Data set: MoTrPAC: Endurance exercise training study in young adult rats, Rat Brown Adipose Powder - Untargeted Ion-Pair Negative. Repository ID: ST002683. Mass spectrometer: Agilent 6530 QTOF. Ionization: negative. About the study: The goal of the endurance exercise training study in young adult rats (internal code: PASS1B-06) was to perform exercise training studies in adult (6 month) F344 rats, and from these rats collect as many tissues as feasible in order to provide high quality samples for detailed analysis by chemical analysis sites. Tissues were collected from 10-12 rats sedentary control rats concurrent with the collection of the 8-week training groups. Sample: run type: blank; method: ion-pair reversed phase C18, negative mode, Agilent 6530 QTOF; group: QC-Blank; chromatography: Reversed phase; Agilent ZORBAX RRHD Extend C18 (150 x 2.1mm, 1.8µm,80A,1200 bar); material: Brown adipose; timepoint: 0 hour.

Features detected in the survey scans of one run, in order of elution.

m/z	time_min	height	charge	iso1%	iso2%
1131.015	14.04	2.8e3	-	-	-
1175.016	14.04	2.8e3	-	-	-
1089.024	14.04	2.7e3	-	-	-
1195.028	14.04	2.7e3	-	-	-
1153.017	14.04	2.6e3	-	-	-
1021.004	14.04	2.5e3	-	-	-
984.997	14.04	2.3e3	-	-	-
1081.014	14.04	2.2e3	-	-	-
1051.018	14.04	2.2e3	-	-	-
1022.019	14.04	2.1e3	-	-	-
896.975	14.04	1.9e3	-	-	-
1178.035	14.04	1.8e3	-	-	-
961.006	14.04	1.8e3	-	-	-
940.019	14.04	1.6e3	1	80	-
927.009	14.04	1.5e3	-	-	-
612.990	14.04	1.5e3	-	-	-
726.001	14.04	1.3e3	-	-	-
732.995	14.04	1.3e3	-	-	-
1055.010	14.06	2.8e3	-	-	-
1105.006	14.06	2.5e3	-	-	-
1037.001	14.06	2.4e3	-	-	-
954.218	14.06	2.0e3	-	-	-
395.135	14.06	1.5e3	-	-	-
944.009	14.06	1.5e3	-	-	-
746.991	14.06	1.5e3	-	-	-
856.022	14.06	1.3e3	-	-	-
1107.001	14.07	3.5e3	-	-	-
1181.013	14.07	3.0e3	-	-	-
1085.014	14.07	2.9e3	-	-	-
1117.013	14.07	2.9e3	1	63	88
1133.017	14.07	2.7e3	1	76	91
467.268	14.07	2.7e3	-	-	-
1091.011	14.07	2.5e3	-	-	-
143.986	14.07	2.3e3	-	-	-
1049.018	14.07	2.3e3	-	-	-
939.000	14.07	2.3e3	-	-	-
971.006	14.07	2.2e3	-	-	-
975.001	14.07	2.2e3	-	-	-
825.995	14.07	2.1e3	-	-	-
951.005	14.07	2.1e3	1	74	-
979.000	14.07	2.1e3	-	-	-
999.011	14.07	2.1e3	-	-	-
924.999	14.07	1.9e3	-	-	-
1180.029	14.07	1.9e3	-	-	-
1112.028	14.07	1.8e3	-	-	-
1010.015	14.07	1.8e3	-	-	-
1188.026	14.07	1.8e3	-	-	-
1108.035	14.07	1.7e3	-	-	-
934.020	14.07	1.6e3	-	-	-
1149.012	14.09	3.4e3	-	-	-
484.261	14.09	3.4e3	-	-	-
1169.015	14.09	3.4e3	-	-	-
1189.018	14.09	3.1e3	-	-	-
1115.003	14.09	3.1e3	-	-	-
1165.017	14.09	2.9e3	-	-	-
1127.017	14.09	2.9e3	-	-	-
1079.010	14.09	2.8e3	-	-	-
1093.008	14.09	2.7e3	-	-	-
1023.004	14.09	2.7e3	-	-	-
997.001	14.09	2.7e3	-	-	-
1025.009	14.09	2.6e3	-	-	-
1006.994	14.09	2.6e3	-	-	-
1044.997	14.09	2.6e3	-	-	-
1073.010	14.09	2.6e3	-	-	-
910.981	14.09	2.5e3	-	-	-
1191.018	14.09	2.5e3	1	75	-
1116.023	14.09	2.5e3	-	-	-
1057.008	14.09	2.4e3	-	-	-
991.003	14.09	2.2e3	-	-	-
1036.017	14.09	2.1e3	-	-	-
1182.031	14.09	2.0e3	-	-	-
1058.026	14.09	1.9e3	-	-	-
1034.020	14.09	1.8e3	-	-	-
962.997	14.09	1.8e3	-	-	-
962.012	14.09	1.7e3	-	-	-
933.003	14.09	1.5e3	-	-	-
810.013	14.09	1.4e3	-	-	-
834.999	14.09	1.4e3	-	-	-
877.005	14.09	1.3e3	-	-	-
901.011	14.09	1.3e3	-	-	-
1113.012	14.11	3.2e3	-	-	-
1125.001	14.11	3.1e3	-	-	-
1155.016	14.11	3.1e3	1	66	-
1143.011	14.11	3.1e3	1	68	-
1080.997	14.11	2.9e3	-	-	-
1015.003	14.11	2.5e3	-	-	-
1152.023	14.11	2.3e3	-	-	-
1142.024	14.11	2.2e3	-	-	-
987.005	14.11	2.1e3	-	-	-
1044.014	14.11	2.0e3	-	-	-
935.006	14.11	2.0e3	-	-	-
573.291	14.11	1.9e3	-	-	-
995.985	14.11	1.8e3	-	-	-
947.005	14.11	1.7e3	-	-	-
1008.010	14.11	1.7e3	-	-	-
876.007	14.11	1.3e3	-	-	-
921.001	14.11	1.3e3	-	-	-
1161.006	14.12	3.3e3	-	-	-
1088.993	14.12	3.2e3	-	-	-
472.242	14.12	2.6e3	-	-	-
998.995	14.12	2.3e3	-	-	-
896.956	14.12	2.2e3	-	-	-
927.996	14.12	1.6e3	-	-	-
858.987	14.12	1.5e3	-	-	-
1110.993	14.14	3.5e3	-	-	-
1098.997	14.14	3.2e3	-	-	-
1086.997	14.14	3.1e3	-	-	-
1195.003	14.14	3.1e3	-	-	-
1050.996	14.14	2.9e3	-	-	-
1052.994	14.14	2.8e3	-	-	-
1026.990	14.14	2.5e3	-	-	-
1049.000	14.14	2.3e3	-	-	-
966.980	14.14	2.0e3	-	-	-
876.984	14.14	1.5e3	-	-	-
902.004	14.14	1.4e3	-	-	-
1038.988	14.16	3.6e3	-	-	-
1102.995	14.16	3.1e3	-	-	-
1121.003	14.16	3.1e3	1	80	-
1177.015	14.16	2.8e3	-	-	-
1017.002	14.16	2.6e3	-	-	-
981.992	14.16	2.3e3	-	-	-
946.984	14.16	2.2e3	-	-	-
825.984	14.16	2.2e3	-	-	-
449.311	14.16	1.7e3	-	-	-
930.987	14.16	1.6e3	-	-	-
741.005	14.16	1.5e3	-	-	-
735.755	14.16	1.5e3	-	-	-
854.009	14.16	1.3e3	-	-	-
1148.998	14.17	3.6e3	-	-	-
1193.003	14.17	3.3e3	-	-	-
1172.993	14.17	3.1e3	-	-	-
1040.994	14.17	3.1e3	-	-	-
1163.001	14.17	3.1e3	-	-	-
1059.997	14.17	3.0e3	-	-	-
1130.997	14.17	3.0e3	-	-	-
1036.986	14.17	2.9e3	-	-	-
1074.994	14.17	2.9e3	1	81	-
994.989	14.17	2.4e3	-	-	-
1151.851	14.17	1.4e3	-	-	-
862.008	14.17	1.4e3	-	-	-
1082.666	14.17	1.3e3	1	96	-
872.970	14.17	1.3e3	-	-	-
1151.000	14.19	3.8e3	-	-	-
1080.980	14.19	3.1e3	-	-	-
1066.990	14.19	3.1e3	-	-	-
1056.994	14.19	3.0e3	-	-	-
1000.992	14.19	2.9e3	-	-	-
1187.001	14.19	2.9e3	-	-	-
1130.024	14.19	2.9e3	-	-	-
1062.993	14.19	2.8e3	-	-	-
1110.017	14.19	2.8e3	-	-	-
1104.019	14.19	2.6e3	-	-	-
1014.992	14.19	2.5e3	-	-	-
958.984	14.19	2.5e3	-	-	-
1004.986	14.19	2.5e3	-	-	-
990.985	14.19	2.3e3	-	-	-
391.269	14.19	2.3e3	-	-	-
934.987	14.19	2.2e3	-	-	-
972.988	14.19	2.1e3	-	-	-
898.982	14.19	1.7e3	-	-	-
869.004	14.19	1.7e3	-	-	-
865.995	14.19	1.5e3	-	-	-
295.123	14.19	1.5e3	-	-	-
920.981	14.19	1.5e3	-	-	-
906.001	14.19	1.3e3	-	-	-
1190.998	14.21	3.6e3	-	-	-
1054.997	14.21	3.4e3	-	-	-
1104.997	14.21	3.3e3	-	-	-
1076.994	14.21	3.3e3	-	-	-
1070.996	14.21	3.2e3	-	-	-
1158.008	14.21	3.2e3	1	107	-
1090.996	14.21	3.2e3	-	-	-
1145.000	14.21	3.2e3	-	-	-
1046.994	14.21	3.2e3	-	-	-
1126.999	14.21	3.2e3	1	82	-
1116.008	14.21	2.9e3	-	-	-
1042.995	14.21	2.8e3	-	-	-
995.975	14.21	2.8e3	1	99	-
694.926	14.21	2.7e3	-	-	-
1035.003	14.21	2.6e3	-	-	-
1138.001	14.21	2.6e3	-	-	-
958.003	14.21	2.1e3	-	-	-
958.993	14.21	2.0e3	-	-	-
950.979	14.21	1.9e3	-	-	-
908.991	14.21	1.9e3	-	-	-
783.042	14.21	1.5e3	-	-	-
900.994	14.21	1.5e3	-	-	-
854.975	14.21	1.4e3	-	-	-
510.277	14.21	1.3e3	-	-	-
1113.000	14.22	4.1e3	-	-	-
283.123	14.22	3.7e3	-	-	-
1118.996	14.22	3.3e3	1	99	-
1182.998	14.22	3.3e3	-	-	-
1196.991	14.22	3.1e3	-	-	-
1092.994	14.22	3.1e3	-	-	-
1020.990	14.22	3.0e3	-	-	-
1078.993	14.22	3.0e3	-	-	-
1188.999	14.22	2.9e3	-	-	-
1066.009	14.22	2.5e3	-	-	-
1050.983	14.22	2.4e3	-	-	-
